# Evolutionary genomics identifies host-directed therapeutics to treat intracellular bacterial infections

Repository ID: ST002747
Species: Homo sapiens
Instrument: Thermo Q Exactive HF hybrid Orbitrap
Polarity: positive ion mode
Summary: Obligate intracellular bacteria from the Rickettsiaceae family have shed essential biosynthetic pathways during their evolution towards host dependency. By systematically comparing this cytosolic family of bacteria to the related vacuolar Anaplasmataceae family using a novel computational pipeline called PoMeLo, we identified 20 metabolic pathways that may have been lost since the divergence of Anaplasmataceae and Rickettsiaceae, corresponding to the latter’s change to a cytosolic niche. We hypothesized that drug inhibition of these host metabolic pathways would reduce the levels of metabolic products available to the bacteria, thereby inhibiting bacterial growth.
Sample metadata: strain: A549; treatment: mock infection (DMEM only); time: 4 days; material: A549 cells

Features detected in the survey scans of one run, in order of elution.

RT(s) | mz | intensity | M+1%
706 | 1095.0050 | 3.0e6 | 88
707 | 1015.8668 | 2.3e6 | -
707 | 929.8754 | 1.4e6 | -
708 | 1060.9272 | 9.6e6 | 73
708 | 1122.0237 | 1.1e6 | -
708 | 424.3633 | 1.0e6 | -
708 | 928.8716 | 2.4e6 | -
708 | 954.8856 | 1.1e6 | 69
708 | 1108.0078 | 1.2e6 | -
708 | 438.3791 | 1.0e6 | -
709 | 960.9330 | 5.9e6 | 70
709 | 897.8162 | 1.0e6 | -
709 | 869.7937 | 7.7e6 | 62
709 | 922.9161 | 3.8e6 | 59
709 | 847.8115 | 3.6e6 | 53
709 | 920.9019 | 1.4e6 | 63
709 | 821.7947 | 1.3e6 | 74
710 | 948.9326 | 1.1e7 | 69
710 | 934.9173 | 1.0e7 | 66
710 | 591.5714 | 9.3e6 | 45
710 | 565.5548 | 9.3e6 | 34
710 | 974.9490 | 6.2e6 | 74
710 | 895.8091 | 5.3e6 | -
710 | 563.5401 | 3.3e6 | 45
710 | 908.9011 | 3.2e6 | 66
710 | 843.7772 | 2.2e6 | 59
710 | 1121.0194 | 1.7e6 | -
710 | 617.5870 | 1.7e6 | 46
710 | 1107.0052 | 1.6e6 | -
710 | 990.8865 | 1.4e6 | 84
710 | 978.8510 | 9.8e5 | -
710 | 894.8805 | 8.8e5 | -
710 | 577.5192 | 1.4e6 | 45
711 | 920.8594 | 5.5e6 | 56
711 | 873.8283 | 1.9e6 | 61
711 | 986.9497 | 1.8e6 | 93
711 | 537.5251 | 1.5e6 | -
711 | 951.8362 | 1.1e6 | 54
711 | 1062.9409 | 9.7e6 | 73
711 | 896.8129 | 3.2e6 | -
711 | 921.8236 | 2.0e6 | 89
711 | 619.6027 | 1.2e6 | 46
711 | 1041.8816 | 1.1e6 | 82
711 | 906.8849 | 8.6e5 | -
712 | 369.3516 | 2.7e6 | 32
712 | 1000.9656 | 2.5e6 | 82
712 | 977.8519 | 1.5e6 | -
712 | 301.7962 | 1.2e6 | -
712 | 1147.0354 | 8.6e5 | 68
712 | 776.7279 | 1.7e6 | 55
713 | 1076.9987 | 1.0e6 | 66
713 | 997.8551 | 9.2e5 | 63
713 | 1018.9168 | 5.8e6 | 78
714 | 992.9035 | 1.1e7 | 78
714 | 802.7441 | 1.2e6 | 63
714 | 1088.9564 | 5.6e6 | 81
714 | 1024.9254 | 5.5e6 | 69
714 | 301.7971 | 1.5e6 | -
714 | 1114.9729 | 1.4e6 | 89
714 | 1026.9829 | 1.3e6 | -
714 | 852.8377 | 1.1e6 | 66
715 | 968.9004 | 6.6e6 | -
715 | 1049.9296 | 8.7e5 | -
715 | 537.5365 | 2.2e6 | -
716 | 991.8666 | 9.9e6 | 53
716 | 965.8516 | 7.3e6 | 47
716 | 1016.9548 | 6.3e6 | -
716 | 246.7229 | 3.6e6 | 27
716 | 878.8543 | 3.6e6 | 61
716 | 301.7900 | 3.6e6 | -
716 | 392.2279 | 3.5e6 | -
716 | 246.7310 | 3.3e6 | 23
716 | 904.8724 | 3.3e6 | 70
716 | 240.2191 | 2.9e6 | 27
716 | 246.9737 | 2.7e6 | -
716 | 240.2270 | 2.6e6 | 25
716 | 246.9818 | 2.4e6 | -
716 | 930.8874 | 2.1e6 | 73
716 | 240.4699 | 1.9e6 | -
716 | 240.4778 | 1.7e6 | -
716 | 565.5677 | 1.7e6 | -
716 | 1007.8396 | 1.2e6 | 77
716 | 253.2266 | 1.1e6 | -
716 | 986.3566 | 9.9e5 | 70
716 | 961.3649 | 9.1e5 | -
716 | 982.8306 | 8.4e5 | -
717 | 1097.0207 | 8.8e6 | 83
717 | 1083.0049 | 8.1e6 | 83
717 | 1050.9385 | 2.4e6 | 73
717 | 687.6286 | 1.6e6 | -
717 | 566.5703 | 1.1e6 | -
717 | 341.2435 | 8.5e5 | -
717 | 253.4777 | 8.4e5 | -
717 | 969.9043 | 3.9e6 | -
717 | 987.4957 | 9.2e5 | 59
717 | 1018.9720 | 7.3e6 | 58
717 | 1004.9577 | 6.3e6 | 73
717 | 908.8641 | 1.9e6 | 81
717 | 253.2349 | 1.0e6 | 43
717 | 661.6128 | 8.8e5 | 55
718 | 638.6563 | 2.1e6 | -
718 | 939.8363 | 1.7e6 | -
718 | 1076.9573 | 9.9e5 | 80
718 | 1017.8829 | 3.3e6 | -
718 | 664.5878 | 1.0e6 | 46
719 | 764.5747 | 8.8e6 | 56
719 | 1006.9182 | 1.7e6 | 80
719 | 956.9023 | 1.3e6 | 72
719 | 652.6721 | 1.4e6 | 44
719 | 752.5655 | 1.3e6 | -
720 | 1123.0366 | 3.1e6 | -
720 | 624.6408 | 1.5e6 | 46
720 | 1150.0550 | 1.1e6 | -
720 | 1045.9333 | 1.8e6 | -
720 | 1044.9306 | 1.7e6 | -
720 | 1135.0365 | 1.3e6 | -
721 | 750.5591 | 7.6e6 | -
721 | 1109.0209 | 2.6e6 | 75
721 | 563.5402 | 2.4e6 | 46
721 | 1028.9959 | 2.3e6 | 83
721 | 979.8669 | 1.6e6 | 49
721 | 681.4839 | 1.1e6 | -
721 | 645.6182 | 9.0e5 | 38
721 | 313.1434 | 8.4e5 | -
721 | 1018.9168 | 6.8e6 | 74
721 | 988.9649 | 4.6e6 | 85
721 | 976.9650 | 3.9e6 | 93
721 | 923.8395 | 2.4e6 | 78
721 | 1124.0403 | 2.4e6 | -
721 | 901.8584 | 1.6e6 | 49
721 | 1149.0518 | 1.5e6 | -
721 | 1005.8831 | 1.4e6 | 54
721 | 537.5255 | 9.0e5 | -
721 | 949.8550 | 8.9e5 | 74
721 | 1147.0365 | 8.9e5 | -
721 | 1090.9701 | 8.8e6 | 74
721 | 866.8542 | 6.5e6 | 66
721 | 962.9487 | 5.8e6 | 61
721 | 1002.9807 | 5.6e6 | 77
721 | 619.6029 | 2.8e6 | 45
721 | 897.8248 | 2.1e6 | 71
721 | 593.5863 | 1.8e6 | 34
721 | 992.9026 | 1.8e6 | -
721 | 391.2844 | 1.6e6 | -
721 | 875.8426 | 1.5e6 | 57
721 | 766.5815 | 1.5e6 | -
721 | 1043.8980 | 1.1e6 | -
721 | 1136.0397 | 9.9e5 | -
721 | 647.6341 | 9.3e5 | 46
721 | 936.9314 | 8.8e5 | 83
721 | 950.9489 | 8.5e5 | 70
722 | 970.9165 | 8.2e6 | 69
722 | 1116.9857 | 3.8e6 | 81
722 | 1046.9462 | 7.7e6 | 77
722 | 1539.4535 | 2.3e6 | 112
722 | 1025.8842 | 1.1e6 | 93
723 | 778.7440 | 5.2e6 | 70
723 | 1052.9569 | 4.4e6 | 65
723 | 1513.4388 | 4.0e6 | 122
723 | 549.5077 | 3.8e6 | -
723 | 1106.0323 | 2.7e6 | -
723 | 1105.0309 | 2.2e6 | -
723 | 752.7289 | 1.5e6 | -
723 | 1143.0036 | 9.1e5 | 101
723 | 1487.4229 | 2.4e6 | 101
724 | 1019.8983 | 5.8e6 | -
724 | 751.5623 | 4.3e6 | -
724 | 666.6877 | 1.8e6 | -
724 | 1015.8201 | 1.4e6 | -
724 | 1078.9658 | 1.4e6 | 67
724 | 715.6600 | 1.1e6 | -
724 | 224.1758 | 9.6e5 | -
724 | 993.8831 | 5.8e6 | -
724 | 1111.0362 | 5.4e6 | 69
724 | 1125.0527 | 4.6e6 | 85
724 | 253.7306 | 3.1e6 | 28
724 | 253.7392 | 2.6e6 | 21
724 | 247.2352 | 2.6e6 | 22
724 | 301.7905 | 2.5e6 | -
724 | 253.9814 | 2.3e6 | -
724 | 247.4778 | 2.2e6 | -
724 | 247.4860 | 1.9e6 | -
724 | 1016.0711 | 1.8e6 | -
724 | 253.9899 | 1.7e6 | -
724 | 577.5191 | 1.4e6 | 59
724 | 778.5900 | 9.8e5 | 63
725 | 932.9029 | 3.4e6 | 71
725 | 247.2270 | 3.2e6 | 28
725 | 906.8862 | 1.8e6 | 78
725 | 1241.0234 | 1.2e6 | 81
725 | 603.5352 | 9.4e5 | 44
725 | 1045.9153 | 9.1e5 | -
725 | 989.4809 | 8.5e5 | -
725 | 1032.9881 | 1.1e7 | 70
725 | 301.7956 | 2.9e6 | -
725 | 936.8955 | 2.5e6 | 53
725 | 958.9195 | 1.8e6 | 74
725 | 638.5724 | 1.0e6 | -
725 | 240.7234 | 9.5e5 | -
725 | 482.4055 | 1.1e6 | -
